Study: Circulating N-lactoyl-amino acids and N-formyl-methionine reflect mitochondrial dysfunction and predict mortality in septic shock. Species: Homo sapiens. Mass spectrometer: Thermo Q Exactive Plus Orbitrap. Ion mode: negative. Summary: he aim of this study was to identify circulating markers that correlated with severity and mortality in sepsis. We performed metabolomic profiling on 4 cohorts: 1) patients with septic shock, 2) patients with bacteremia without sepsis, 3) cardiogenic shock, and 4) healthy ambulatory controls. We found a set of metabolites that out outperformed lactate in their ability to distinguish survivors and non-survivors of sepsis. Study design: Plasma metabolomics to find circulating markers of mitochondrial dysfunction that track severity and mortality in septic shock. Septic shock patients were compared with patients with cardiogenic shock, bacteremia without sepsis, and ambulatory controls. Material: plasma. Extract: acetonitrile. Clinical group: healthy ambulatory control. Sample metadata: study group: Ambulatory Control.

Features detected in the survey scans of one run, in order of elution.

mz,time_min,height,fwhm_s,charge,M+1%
270.928,2.13,6.6e4,12,-,-
181.928,2.13,6.3e4,11,-,-
220.894,2.13,5.3e4,8,-,-
411.056,2.13,5.3e4,14,-,-
224.963,2.13,4.4e4,10,-,-
303.681,2.13,4.3e4,12,-,-
226.961,2.13,3.8e4,10,-,-
301.683,2.13,3.8e4,12,-,-
160.922,2.13,3.7e4,11,-,-
226.956,2.13,3.7e4,11,-,-
286.740,2.13,3.3e4,14,-,-
303.950,2.13,3.3e4,7,-,-
605.285,2.13,3.2e4,12,-,-
196.801,2.13,3.2e4,8,-,-
101.008,2.13,3.2e4,12,-,-
175.872,2.13,3.0e4,6,-,-
167.035,2.13,2.8e4,6,-,-
577.184,2.13,2.8e4,8,-,-
576.249,2.15,5.2e5,13,1,25
182.825,2.15,5.0e5,11,-,-
184.823,2.15,2.3e5,11,-,-
337.004,2.15,2.1e5,12,1,12
561.207,2.15,1.5e5,11,1,34
179.844,2.15,1.4e5,16,-,-
598.252,2.15,9.6e4,14,1,38
153.044,2.15,9.0e4,20,-,-
122.025,2.15,8.3e4,65,-,-
158.845,2.15,7.6e4,10,-,-
178.847,2.15,6.0e4,13,-,-
222.765,2.15,5.8e4,17,-,-
228.954,2.15,4.9e4,12,-,-
224.763,2.15,4.7e4,17,-,-
177.870,2.15,4.4e4,8,-,-
255.965,2.15,4.3e4,10,-,-
415.055,2.15,3.4e4,12,-,-
861.549,2.15,3.3e4,7,-,-
646.373,2.17,1.3e5,20,-,-
600.271,2.17,9.4e4,13,-,-
602.287,2.17,8.4e4,13,1,25
602.262,2.17,8.4e4,14,1,43
605.367,2.17,7.5e4,28,-,-
622.252,2.17,6.2e4,13,-,-
624.249,2.17,5.5e4,13,-,-
179.930,2.17,5.2e4,12,-,-
413.054,2.17,4.8e4,14,-,-
300.200,2.17,4.4e4,22,-,-
350.151,2.17,4.3e4,34,-,-
207.051,2.17,3.5e4,14,-,-
120.909,2.17,3.3e4,16,-,-
674.404,2.17,3.3e4,19,-,-
575.255,2.19,1.5e5,14,-,-
604.281,2.19,1.2e5,14,-,-
628.362,2.19,3.6e4,23,-,-
375.605,2.19,3.6e4,10,-,-
587.346,2.19,3.5e4,24,-,-
232.976,2.21,2.8e5,10,-,-
230.978,2.21,2.7e5,10,-,-
161.009,2.21,1.2e5,13,-,-
303.099,2.21,1.1e5,10,-,-
80.893,2.21,9.4e4,14,-,-
150.979,2.21,6.4e4,18,-,-
169.850,2.21,5.9e4,18,-,-
194.055,2.21,5.9e4,19,-,-
151.103,2.21,5.4e4,17,-,-
147.066,2.21,3.7e4,18,-,-
74.025,2.23,7.1e4,47,-,-
423.139,2.23,5.9e4,12,-,-
425.137,2.23,5.5e4,12,-,-
257.078,2.23,5.2e4,12,-,-
190.946,2.23,5.1e4,13,-,-
192.944,2.23,3.9e4,17,-,-
167.852,2.23,3.5e4,17,-,-
564.331,2.23,3.2e4,30,-,-
78.922,2.23,3.1e4,11,-,-
273.972,2.25,7.5e5,10,1,10
556.352,2.25,4.9e5,26,-,-
565.363,2.25,3.3e5,28,1,24
563.347,2.25,2.8e5,29,-,-
604.362,2.25,1.6e5,28,-,-
585.331,2.25,1.5e5,28,-,-
135.045,2.25,1.3e5,20,-,-
244.968,2.25,1.3e5,10,-,-
246.966,2.25,1.1e5,8,-,-
197.057,2.25,1.1e5,11,-,-
105.038,2.25,7.6e4,19,-,-
80.920,2.25,6.8e4,11,-,-
449.255,2.25,3.3e4,14,-,-
111.020,2.27,4.1e5,12,-,-
254.623,2.27,4.1e5,17,2,28
561.331,2.27,2.6e5,25,-,-
106.044,2.27,9.9e4,16,-,-
91.056,2.27,7.2e4,16,-,-
506.323,2.27,5.8e4,16,-,-
319.005,2.27,5.6e4,6,-,-
176.002,2.27,5.5e4,16,-,-
321.003,2.27,5.3e4,7,-,-
163.897,2.27,3.4e4,6,-,-
113.061,2.27,3.2e4,79,-,-
510.253,2.27,3.2e4,6,-,-
134.895,2.29,4.0e5,6,-,-
568.362,2.29,1.9e5,28,1,34
136.892,2.29,1.2e5,6,-,-
582.341,2.29,8.5e4,31,-,-
140.986,2.29,4.8e4,14,-,-
143.021,2.29,3.0e4,18,-,-
124.040,2.31,2.7e5,18,-,-
539.337,2.31,8.2e4,28,-,-
436.284,2.31,8.2e4,12,1,24
526.294,2.31,6.5e4,22,1,43
194.036,2.31,5.3e4,8,-,-
287.612,2.31,4.6e4,33,-,-
558.332,2.31,4.5e4,34,-,-
600.331,2.31,4.0e4,26,-,-
416.022,2.31,3.5e4,49,-,-
218.046,2.31,3.5e4,19,-,-
167.083,2.33,4.5e5,16,1,10
540.331,2.33,3.0e5,27,1,31
553.334,2.33,1.0e5,28,-,-
562.334,2.33,8.7e4,22,-,-
106.041,2.33,8.3e4,47,-,-
557.355,2.33,7.9e4,29,-,-
139.051,2.33,6.2e4,13,-,-
596.358,2.33,5.7e4,14,1,39
502.294,2.33,5.6e4,19,-,-
566.385,2.33,5.3e4,18,-,-
140.072,2.33,5.1e4,19,-,-
233.067,2.33,5.0e4,12,-,-
275.056,2.33,4.3e4,11,-,-
360.095,2.33,4.2e4,5,-,-
576.331,2.33,4.0e4,28,-,-
183.027,2.33,3.8e4,13,-,-
389.100,2.33,3.1e4,10,-,-
106.047,2.33,3.0e4,10,-,-
195.139,2.33,2.8e4,24,-,-
150.056,2.35,6.1e5,15,1,9
480.310,2.35,5.0e5,29,1,32
524.278,2.35,5.0e5,19,1,28
501.282,2.35,2.4e5,22,-,-
343.213,2.35,1.6e5,23,1,23
530.302,2.35,1.5e5,15,-,-
199.109,2.35,1.5e5,11,-,-
409.236,2.35,1.2e5,18,-,-
197.082,2.35,1.0e5,19,-,-
580.325,2.35,9.2e4,18,-,-
554.302,2.35,6.9e4,29,1,39
174.044,2.35,6.9e4,16,-,-
223.134,2.35,4.8e4,22,-,-
669.389,2.35,4.7e4,11,-,-
239.079,2.35,4.4e4,11,-,-
259.130,2.35,4.2e4,10,-,-
351.121,2.35,3.7e4,10,-,-
491.239,2.35,3.2e4,18,-,-
556.326,2.37,5.1e5,33,-,-
129.019,2.37,3.3e5,17,-,-
78.959,2.37,3.4e4,19,-,-
213.113,2.37,3.1e4,22,-,-
354.102,2.39,6.6e4,15,-,-
173.046,2.39,6.6e4,26,-,-
636.350,2.39,5.5e4,18,-,-
532.298,2.39,4.7e4,15,-,-
162.056,2.39,4.3e4,25,-,-
298.079,2.39,3.1e4,6,-,-
431.218,2.39,2.8e4,10,-,-
130.066,2.41,7.3e5,18,-,-
204.067,2.41,6.2e5,26,1,13
478.294,2.41,4.3e5,22,1,26
552.331,2.41,3.4e5,27,-,-
113.024,2.41,2.4e5,10,-,-
392.121,2.41,1.7e5,9,1,22
540.366,2.41,7.9e4,23,1,27
194.039,2.41,5.1e4,7,-,-
196.050,2.41,5.0e4,18,-,-
531.306,2.41,4.2e4,13,-,-
156.991,2.43,3.1e5,99,-,-
71.014,2.43,1.5e5,62,-,-
276.994,2.43,4.5e4,12,-,-
153.056,2.43,3.9e4,48,-,-
297.171,2.43,3.3e4,30,-,-
172.143,2.43,3.0e4,31,-,-
260.064,2.45,1.4e5,9,-,-
146.966,2.45,5.1e4,5,-,-
598.337,2.45,4.4e4,10,-,-
278.993,2.45,4.3e4,11,-,-
216.028,2.45,3.8e4,7,-,-
279.024,2.45,3.2e4,9,-,-
83.014,2.47,3.5e4,16,-,-
150.056,2.49,5.1e5,6,-,-
196.038,2.49,3.4e4,10,-,-
476.278,2.51,5.2e5,23,1,26
224.057,2.51,2.7e5,8,1,10
526.315,2.51,2.0e5,28,1,29
169.123,2.51,1.9e5,26,-,-
379.190,2.51,6.1e4,21,-,-
164.002,2.51,5.6e4,21,-,-
203.129,2.51,5.3e4,25,-,-
153.019,2.51,3.7e4,21,-,-
509.300,2.51,3.7e4,24,-,-
256.059,2.51,3.5e4,11,-,-
528.294,2.51,2.9e4,5,-,-
87.009,2.53,7.2e5,6,-,-
